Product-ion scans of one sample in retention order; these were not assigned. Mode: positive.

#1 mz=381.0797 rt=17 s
101.0746/14,112.0236/14,113.0203/12,124.0336/13,130.0505/11,144.0210/13,147.0433/9,147.0698/9,151.0852/8,155.0456/12,160.0987/11,168.0660/10,175.1241/10,180.0135/11,197.0634/9,201.0138/15,206.8926/16,208.9781/17,215.0549/9,217.0204/10,219.0277/10,228.0430/9,231.0308/15,248.8894/14,251.0302/9,267.0385/12,278.0840/11,381.0792/100

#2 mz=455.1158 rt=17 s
104.0690/5,112.0753/8,116.0705/26,147.1711/6,153.0221/8,155.0283/9,160.0393/6,161.9947/7,179.0161/7,200.0591/6,202.9063/6,208.9718/7,210.9748/7,220.0611/6,223.0710/6,223.9896/6,225.0085/6,246.0598/9,249.0306/6,254.0509/6,301.0622/6,305.9687/6,319.1963/5,325.0446/6,333.9344/6,358.0446/6,452.9116/7,455.1139/100

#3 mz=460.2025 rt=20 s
118.0864/100,119.0883/7,120.0645/3,127.0381/9,145.0497/5,156.0786/3,164.9341/12,178.9513/5,250.9338/4,268.9455/67,269.9506/5,270.9437/12

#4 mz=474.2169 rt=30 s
86.0964/34,87.1019/8,120.0687/8,127.0359/6,129.1034/5,130.0505/5,130.0913/7,132.1018/100,133.0601/7,133.1059/18,144.0495/5,145.0431/5,156.0945/4,166.0100/5,182.0481/4,192.0463/4,210.0601/6,222.1008/5,224.0549/6,226.0594/5,230.0602/7,240.1078/6,241.1125/6,258.1193/11,260.0950/6,298.0385/5,303.3724/5,346.0982/6

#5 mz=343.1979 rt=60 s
86.0946/10,87.0530/10,92.0234/6,98.9845/8,102.0605/9,110.0377/16,116.0162/8,116.0333/9,116.0762/7,129.9576/8,135.0293/32,139.0489/7,148.0601/7,149.9898/8,152.0561/100,158.0898/7,160.9713/10,173.1405/7,183.1480/24,187.0534/6,190.9651/9,196.0710/7,203.0309/6,212.1489/7,220.1731/7,277.0703/7,290.9756/7,314.0555/7

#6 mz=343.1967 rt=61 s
84.9582/6,86.0967/6,103.0451/6,105.0306/5,107.9937/4,110.0344/9,128.0404/4,129.1022/4,130.0599/6,133.0583/8,134.0605/5,135.0311/19,136.0292/4,138.0752/5,140.0660/5,152.0560/100,153.0401/13,160.9890/5,164.0688/5,183.1469/17,186.0826/4,186.9202/4,188.1236/5,211.1462/7,231.0373/7,246.1455/8,265.0796/5,322.0766/4

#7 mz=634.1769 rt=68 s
136.0617/52,137.0637/12,143.0890/13,262.0743/7,268.1037/100,269.1060/11,270.7588/7,272.0789/7,276.0882/7,284.0978/7,302.1074/12,311.0807/7,315.0751/11,317.0686/19,325.0667/18,342.1328/8,353.0656/8,359.1511/10,377.0708/9,382.0793/9,392.1076/8,410.1240/7,424.0974/12,425.1097/10,442.1076/8,472.1249/65,473.1252/13,634.1826/9

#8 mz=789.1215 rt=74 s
151.0753/68,152.0783/10,168.1022/21,169.1042/5,540.0068/3,622.0272/100,623.0291/16,624.0297/3

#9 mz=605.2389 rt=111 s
140.0636/9,154.0473/12,171.0460/10,185.1007/11,189.0883/12,190.0869/9,192.9817/10,213.0854/11,217.0798/27,245.1124/100,246.1170/12,251.0050/9,252.1214/13,256.0914/13,258.1301/10,274.0995/10,278.1503/9,302.0892/10,304.0137/9,316.1203/14,325.1150/16,328.3659/9,333.0520/13,342.9656/10,407.0713/12,442.1447/30,443.1485/21,531.7078/9

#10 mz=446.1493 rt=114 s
114.0500/7,115.0331/8,116.0719/7,127.0479/8,135.0348/16,147.0361/9,152.0566/100,153.0566/10,154.0495/7,156.0773/7,181.0608/7,185.0303/7,186.9909/6,205.9595/12,207.1169/8,209.9508/7,216.9837/8,220.0579/15,221.0611/14,237.0907/6,260.1017/8,266.9866/8,269.0503/7,279.0198/7,283.0937/9,327.0953/6,334.0544/7,376.8486/7

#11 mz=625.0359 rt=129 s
331.9533/3,393.9676/6,413.9734/3,455.9857/4,475.9930/4,477.9888/11,540.0045/19,541.0057/5,558.0159/6,622.0285/100,623.0317/41

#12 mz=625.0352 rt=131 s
393.9693/5,413.9756/3,455.9869/3,475.9940/4,477.9890/8,540.0056/16,541.0065/5,558.0145/7,622.0282/100,623.0315/41

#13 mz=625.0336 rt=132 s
393.9692/5,455.9849/4,475.9930/4,477.9888/7,540.0044/15,541.0084/4,558.0150/6,622.0281/100,623.0303/37

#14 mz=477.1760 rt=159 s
128.0017/22,131.1208/16,146.0081/18,147.0143/14,166.0921/14,169.0262/15,200.0650/27,210.0446/14,216.1029/12,218.0703/23,220.1259/16,240.0589/22,242.0973/13,258.0698/95,259.0671/18,260.0695/19,260.7325/13,271.2005/13,276.0750/100,277.0804/11,329.1120/17,337.1577/10,347.1182/16,385.1555/13,388.1135/12,459.1670/12,470.2888/28,477.1747/27

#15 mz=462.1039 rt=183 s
84.0863/12,95.0618/12,105.9960/12,107.0844/9,110.0290/16,136.0639/8,137.0608/10,140.9917/8,145.0321/7,147.0843/8,161.0269/8,161.0585/8,162.0334/8,163.0381/100,164.0430/16,164.8976/8,165.0524/14,214.8946/8,225.1069/7,227.0232/10,228.0330/40,229.0367/13,270.0389/9,288.0481/11,288.0850/11,345.8770/8,364.0517/10,444.1051/18

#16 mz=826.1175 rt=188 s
188.0705/38,189.0728/5,205.0967/19,622.0283/100,623.0292/13

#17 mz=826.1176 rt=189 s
188.0707/37,189.0732/5,205.0967/19,622.0289/100,623.0306/14

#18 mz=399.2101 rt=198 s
96.0472/5,105.0327/5,118.0661/5,119.0665/4,133.9731/3,144.0782/7,146.0582/40,147.0623/4,157.1024/3,159.0962/6,162.0909/3,170.0623/5,187.9083/3,188.0706/100,189.0759/15,195.1073/5,205.0983/26,206.1000/6,207.0453/4,208.1483/3,233.0302/3,240.0482/4,268.0370/3,279.0763/4,294.9677/4,312.0293/4,331.0738/4,364.0935/4

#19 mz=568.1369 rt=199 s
130.0491/46,131.0468/12,136.0363/21,142.0299/12,168.0110/20,169.0625/23,170.0255/28,177.0323/100,178.0448/12,179.0314/14,181.0628/30,188.0698/29,189.0767/15,193.0609/14,197.0462/15,205.0959/18,231.0418/77,235.0221/28,243.0457/32,244.0415/13,245.0595/23,246.0684/14,271.0224/21,289.0607/15,290.0844/14,306.0796/26,421.0836/48,475.0914/27

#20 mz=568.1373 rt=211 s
129.0672/6,130.0489/28,131.0458/11,136.0408/17,140.0169/11,142.0321/14,170.0241/6,177.0326/100,178.0324/10,179.0292/6,185.0382/8,193.0609/6,211.0681/13,215.0477/10,231.0425/64,232.0405/14,235.0208/16,243.0405/34,245.0578/16,246.0599/9,271.0170/6,288.0632/12,306.0800/10,318.0569/7,421.0880/21,475.0944/14,476.0949/7,550.1224/7

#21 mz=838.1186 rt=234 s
144.0807/19,217.0972/34,218.0999/5,622.0291/100,623.0309/16

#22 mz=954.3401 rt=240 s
125.0616/23,125.0899/12,142.0842/33,147.0440/100,160.0965/97,161.0984/19,165.0531/16,177.0978/11,179.0533/11,183.0853/10,231.0675/9,286.1275/10,291.0862/12,292.1082/11,304.1408/9,309.0949/23,317.0628/20,322.1487/34,323.1470/12,399.1708/10,461.0809/9,463.0812/9,471.1544/12,640.2847/10,749.7750/11,769.3250/15,770.3696/9,954.3395/29

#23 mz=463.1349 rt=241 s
109.0355/12,111.0777/10,118.0878/13,129.1000/14,158.9796/11,162.0319/16,163.0361/15,177.0215/14,192.0519/12,198.0919/10,225.0054/10,225.0627/20,229.0168/10,242.0640/10,253.0586/45,270.1382/12,271.0721/100,272.0718/29,287.0410/13,303.0473/24,316.0707/11,317.0629/17,399.1245/55,428.1044/10,444.8821/11,445.1258/92,446.1262/22,447.1325/12

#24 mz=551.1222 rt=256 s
107.0509/8,135.0456/13,145.0329/9,156.0748/9,163.0376/100,164.0389/12,169.0169/9,169.0985/11,169.1358/16,173.1274/10,196.0682/8,201.1219/15,213.0029/8,219.0017/11,229.1178/12,237.0083/7,255.0208/7,283.1192/8,343.0820/8,355.0456/7,361.0372/8,365.2211/8,375.0373/9,376.2312/8,387.0613/11,393.0522/7,411.0638/17,429.0699/16

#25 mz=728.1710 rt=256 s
163.0388/100,164.0416/16,185.0202/3,215.0517/6,355.1014/22,356.1055/5,374.0739/3,377.0830/53,378.0847/7,393.0489/4,429.0686/4,622.0264/7

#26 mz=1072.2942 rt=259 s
111.0453/7,147.0437/75,148.0462/9,167.0341/100,168.0365/13,185.0431/12,209.0428/12,211.0239/6,213.0909/6,214.0552/8,231.0992/7,232.0619/6,257.0820/8,258.0426/23,275.0915/12,277.0714/11,284.0772/6,293.1018/77,294.1067/13,295.0809/9,317.0657/18,329.0869/18,335.0748/28,414.1170/7,420.0942/13,459.1280/35,460.1300/7,780.1948/7

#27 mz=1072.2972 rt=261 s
147.0433/72,148.0461/8,167.0329/100,168.0362/7,169.0520/12,173.0626/13,209.0443/15,211.0249/6,214.0525/11,231.1008/9,232.0610/6,258.0435/29,259.0441/12,261.0725/7,275.0905/8,293.1012/56,294.1064/10,295.0794/6,317.0641/17,318.0587/7,329.0822/14,335.0753/40,336.0775/11,414.1247/12,420.0978/16,421.0989/9,438.0826/6,459.1264/18

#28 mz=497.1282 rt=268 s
84.0826/11,85.0279/11,102.0592/11,110.0733/16,111.0777/10,113.0732/11,120.0832/14,129.1003/19,165.1045/10,166.0999/12,167.0328/100,168.0410/12,177.0555/11,187.1445/14,195.1061/11,197.1416/9,207.0567/10,209.0406/15,210.1669/9,231.0954/14,296.0204/9,315.0506/15,320.2095/9,327.1852/9,335.0763/9,339.0994/15,354.1673/10,406.6863/11

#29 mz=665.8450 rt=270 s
86.0971/9,102.0573/8,129.1012/7,147.0484/5,147.1125/13,171.1466/9,173.1275/7,185.1667/5,199.1407/8,201.1220/11,215.1376/57,216.1410/10,226.0797/6,229.1218/15,243.1336/100,244.1377/17,245.0739/9,260.1964/12,310.1675/5,328.1796/7,341.1043/6,342.2013/31,347.2248/8,397.1523/5,404.2534/15,441.2588/6,475.2796/9,589.3260/8

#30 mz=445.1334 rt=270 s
117.0311/6,118.0338/4,141.0191/7,145.0278/47,146.0315/10,149.0578/6,177.0539/100,178.0569/17

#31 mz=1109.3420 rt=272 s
93.0352/7,147.0444/25,148.0480/8,167.0341/9,179.0387/7,181.0490/8,181.0892/6,209.0431/8,293.1029/30,294.1062/9,317.0657/21,318.0696/6,329.0647/67,330.0708/10,335.0754/7,347.0744/100,348.0754/15,411.0859/8,479.1149/12,491.1292/9,509.1351/7,621.1489/7,783.2204/14,784.2125/8,945.2582/19,946.2678/14,949.2456/11,950.2588/7

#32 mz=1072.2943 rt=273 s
111.0437/8,147.0438/85,148.0460/7,167.0340/100,168.0376/17,169.0501/10,185.0425/6,209.0434/11,213.0912/9,214.0532/5,231.1018/7,235.0596/5,243.0674/6,257.0793/6,258.0427/22,259.0521/5,275.0902/18,277.0736/9,284.0793/5,293.1011/89,294.1039/15,317.0630/6,329.0837/11,335.0763/28,336.0836/5,420.0935/14,459.1275/31,460.1329/8

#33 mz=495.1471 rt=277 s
110.0734/6,120.0796/4,124.0380/4,129.1015/4,132.0824/9,136.0745/4,141.0986/4,147.0438/23,148.0493/7,159.0927/9,170.0629/8,171.1407/4,185.0105/6,187.0739/4,209.1362/5,231.0488/8,245.0301/4,249.0438/5,257.0283/6,295.1458/6,305.0581/5,331.0502/4,391.0721/6,410.0801/5,411.2689/4,435.1259/4,451.0887/4,495.1462/100

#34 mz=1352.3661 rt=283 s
147.0490/3,317.0656/100,318.0699/24,479.1188/44,480.1226/10,771.2078/40,772.2145/18,773.2158/5,933.2661/59,934.2675/28,935.2656/13,936.2737/4

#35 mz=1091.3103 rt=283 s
88.0372/4,108.0557/5,147.0447/16,153.0295/6,181.0580/5,293.1036/20,303.0493/6,317.0652/100,318.0724/19,370.2061/5,416.0757/5,472.1194/8,473.1199/5,479.1143/39,480.1193/16,481.1085/5,536.1138/5,636.7962/4,641.1746/5,771.2086/21,772.2171/16,773.2108/7,773.2672/5,783.1928/6,831.8950/6,933.2610/58,934.2634/21,935.2733/6

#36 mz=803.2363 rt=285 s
119.0494/12,133.0748/13,136.0780/11,147.0443/100,148.0426/18,163.0406/12,167.0333/27,197.1277/13,201.0864/11,205.0512/14,213.0878/15,231.0978/14,261.0422/10,268.1587/13,275.1003/19,293.1026/59,294.1086/15,303.0515/14,309.0942/15,313.0276/11,317.0641/39,328.0562/12,330.1757/14,335.0825/13,343.0734/14,481.0793/18,678.8844/11,751.4760/14

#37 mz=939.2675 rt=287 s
111.0471/12,127.0402/33,147.0434/96,148.0486/14,153.0182/55,165.0706/11,195.0288/62,214.0909/13,293.1011/82,294.1051/17,295.1031/11,301.0747/9,303.0498/51,303.1278/10,304.0532/11,317.0650/60,318.0699/60,319.0696/47,320.0729/11,321.0599/100,322.0677/25,322.3622/10,429.2202/10,465.1084/13,482.1255/9,771.2216/12,773.2256/22,935.2820/10

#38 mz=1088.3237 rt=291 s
129.0509/5,147.0440/65,148.0499/6,165.0511/7,293.1000/51,294.1053/9,316.0851/9,317.0669/11,423.0876/5,424.0966/6,454.1136/75,455.1162/14,471.0543/5,472.1248/32,473.1261/13,616.1646/100,617.1685/31,618.1752/8,634.1777/14,771.2073/5,796.2266/35,797.2281/13,798.2476/6,908.2661/9,909.2601/6,926.2542/7,1085.2720/8,1088.3218/50

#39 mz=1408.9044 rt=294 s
317.0656/100,318.0690/21,479.1180/31,480.1215/8,771.2120/33,772.2145/15,773.2158/4,933.2649/61,934.2686/30,935.2703/12

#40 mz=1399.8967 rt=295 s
317.0654/100,318.0684/24,319.0684/3,479.1184/29,480.1238/8,771.2145/35,772.2134/19,773.2221/7,933.2665/59,934.2717/24,935.2690/9,936.2736/7

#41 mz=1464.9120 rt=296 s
317.0657/100,318.0673/17,479.1184/36,480.1185/12,572.1706/3,771.2122/37,772.2131/14,773.2217/8,933.2651/60,934.2681/34,935.2720/11,936.2753/3,963.2684/3,1044.3311/5

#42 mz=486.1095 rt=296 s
86.0966/8,92.0578/10,111.0443/8,129.1004/13,132.1064/8,137.0982/9,141.1105/9,147.0417/17,154.0842/11,162.9949/9,167.0348/17,181.0529/9,183.0344/8,185.0127/8,217.0256/14,235.0289/8,239.0237/8,271.0475/11,277.0381/8,286.0922/8,303.0542/19,313.0524/8,317.0655/100,318.0661/25,321.0664/8,333.0923/8,373.0281/8,426.1818/8

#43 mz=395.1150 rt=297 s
83.0510/8,84.0499/7,99.0439/7,119.0497/13,120.0536/8,120.0804/10,139.0404/10,140.0434/7,147.0424/100,147.0844/8,148.0484/9,150.0246/7,157.0561/17,159.0875/7,167.0346/87,168.0383/16,177.0195/11,190.9680/8,191.0325/8,195.0201/7,201.1245/22,209.0429/37,212.0941/7,229.1193/7,233.0473/11,233.0820/8,317.0696/9,348.1775/8

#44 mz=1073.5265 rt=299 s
159.0783/18,167.0322/14,169.1315/13,175.1182/24,197.1337/14,268.1663/15,274.1896/19,293.0997/24,317.0612/39,371.1578/34,376.2453/68,376.7429/23,377.2448/19,484.3214/28,555.3591/41,627.2732/13,633.1875/12,751.4776/100,752.4844/38,753.4782/13,822.5124/14,855.9218/13,856.4175/19,879.5380/27,978.9919/17,979.4869/14,980.5828/26,1073.5364/13

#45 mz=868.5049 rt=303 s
84.0826/6,102.0826/6,129.1018/15,147.0436/7,147.1181/5,197.1262/5,199.1047/5,229.1162/6,249.0421/5,276.1635/10,315.0854/4,317.0590/6,323.1357/5,328.1545/5,358.1651/8,369.1990/5,404.6999/4,420.1240/5,437.2186/5,756.7658/5,836.4298/6,851.4014/5,856.9653/6,865.4782/11,865.7218/5,865.9841/11,866.4787/12,868.5043/100

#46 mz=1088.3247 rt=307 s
147.0436/67,148.0466/8,169.0500/6,173.0725/7,215.0690/8,293.1020/58,294.1075/6,317.0660/9,349.0868/9,424.0953/17,442.1119/7,454.1132/68,455.1147/17,472.1228/58,473.1284/17,582.1432/7,616.1628/100,617.1680/40,618.1698/6,634.1795/31,635.1823/13,771.2085/6,796.2322/23,797.2276/8,908.2662/16,909.2563/10,933.2688/11,1088.3167/37

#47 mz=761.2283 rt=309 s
99.0597/7,108.0536/6,112.0476/7,116.0740/6,120.1167/6,136.0726/7,147.0434/100,148.0487/16,169.0455/7,185.0967/8,187.0757/9,191.0369/8,201.1218/8,213.0909/6,249.0399/89,250.0437/8,257.0790/6,275.0919/6,289.0651/7,293.0992/59,294.1041/9,303.0460/6,411.0939/21,414.7048/6,424.7541/6,445.1086/7,609.2974/6,622.0291/16

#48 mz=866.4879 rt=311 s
127.0905/1,147.0457/3,169.0936/2,169.1347/3,172.1165/1,173.0883/1,197.1308/2,199.1069/1,214.1568/1,215.1359/2,227.1022/1,229.1140/2,249.0402/2,259.0942/2,268.1670/2,315.1729/1,317.0676/1,339.2027/2,454.2614/1,455.2109/1,475.7366/1,477.1309/1,497.2700/1,498.2267/1,638.3452/1,641.2952/1,710.3721/1,866.4861/100

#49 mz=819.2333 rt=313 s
111.0444/3,147.0438/100,148.0459/9,187.0731/3,213.0906/6,249.0396/92,250.0428/16,257.0791/4,275.0907/7,293.1015/63,294.1051/9,411.0918/26,412.0955/4

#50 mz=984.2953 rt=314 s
119.0482/3,147.0440/85,148.0461/10,165.0549/4,167.0355/6,169.0486/7,205.0484/3,213.0915/4,214.0936/4,223.0586/4,231.1002/4,249.0386/100,250.0426/16,251.0414/4,257.0822/4,275.0920/11,276.0912/4,291.0481/3,293.1009/97,294.1043/18,295.1075/5,365.0837/4,411.0915/58,412.0948/19,413.0920/4,455.1535/4,527.1390/6,703.1862/6

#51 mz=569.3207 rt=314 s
86.0975/13,104.0531/88,120.0806/34,129.1017/91,149.0736/93,177.0864/27,187.1434/21,194.1281/11,197.1292/21,212.1384/10,214.1549/17,215.1384/18,219.1487/23,226.0533/10,228.1690/20,230.1485/9,232.1116/10,233.1642/27,243.0795/25,260.1058/100,261.1095/18,261.1597/51,373.1892/20,375.2350/9,389.2184/10,444.2785/12,476.2866/14,519.3127/15

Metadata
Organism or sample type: Solanum tuberosum
Mass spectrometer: maXis Impact
Material: potato tuber
Flesh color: Purple
Treatment: raw (unprocessed)
Method: C18 reversed-phase, positive polarity, maXis Impact
Strain: All Blue
Study: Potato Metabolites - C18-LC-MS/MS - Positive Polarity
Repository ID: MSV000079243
